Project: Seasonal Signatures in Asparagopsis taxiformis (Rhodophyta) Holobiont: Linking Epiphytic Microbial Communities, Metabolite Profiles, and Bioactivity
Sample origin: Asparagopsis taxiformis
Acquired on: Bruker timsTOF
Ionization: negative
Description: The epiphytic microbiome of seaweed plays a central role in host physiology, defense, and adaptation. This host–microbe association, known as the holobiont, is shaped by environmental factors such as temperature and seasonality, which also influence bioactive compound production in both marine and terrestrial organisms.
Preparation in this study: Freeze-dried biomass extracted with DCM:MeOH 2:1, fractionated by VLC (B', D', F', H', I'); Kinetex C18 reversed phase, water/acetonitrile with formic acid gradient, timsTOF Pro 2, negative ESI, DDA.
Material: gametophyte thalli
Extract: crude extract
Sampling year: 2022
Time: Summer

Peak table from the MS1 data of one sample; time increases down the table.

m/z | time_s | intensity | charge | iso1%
244.875 | 843 | 1.8e3 | - | -
319.232 | 845 | 2.2e3 | - | -
392.856 | 847 | 1.9e3 | - | -
274.182 | 851 | 1.8e3 | - | -
236.105 | 851 | 1.1e3 | - | -
116.962 | 854 | 1.2e3 | - | -
248.895 | 858 | 1.2e3 | - | -
443.142 | 859 | 1.7e3 | - | -
419.152 | 859 | 1.6e3 | - | -
284.260 | 860 | 1.8e3 | - | -
535.213 | 861 | 1.5e3 | - | -
517.292 | 861 | 1.3e3 | - | -
156.955 | 862 | 2.1e3 | - | -
114.934 | 862 | 1.8e3 | - | -
449.295 | 863 | 1.4e3 | - | -
116.962 | 864 | 1.6e3 | - | -
640.304 | 864 | 1.6e3 | - | -
495.367 | 864 | 1.2e3 | - | -
534.354 | 865 | 1.3e3 | - | -
519.391 | 866 | 2.3e3 | - | -
641.574 | 866 | 2.0e3 | - | -
327.180 | 866 | 1.6e3 | - | -
343.268 | 866 | 1.4e3 | - | -
617.482 | 866 | 1.3e3 | - | -
534.409 | 867 | 2.0e3 | - | -
678.278 | 867 | 1.8e3 | - | -
465.225 | 867 | 1.7e3 | - | -
367.165 | 867 | 1.3e3 | - | -
255.233 | 868 | 2.2e3 | - | -
467.231 | 869 | 2.2e3 | - | -
678.552 | 870 | 1.6e3 | - | -
701.595 | 871 | 1.9e3 | - | -
375.294 | 871 | 1.8e3 | - | -
221.067 | 871 | 1.5e3 | - | -
496.282 | 872 | 2.0e3 | - | -
261.060 | 872 | 1.9e3 | - | -
489.269 | 872 | 1.5e3 | - | -
679.548 | 873 | 1.5e3 | - | -
240.080 | 875 | 1.2e3 | - | -
469.239 | 878 | 1.8e3 | - | -
119.947 | 880 | 2.3e3 | - | -
248.896 | 883 | 1.6e3 | - | -
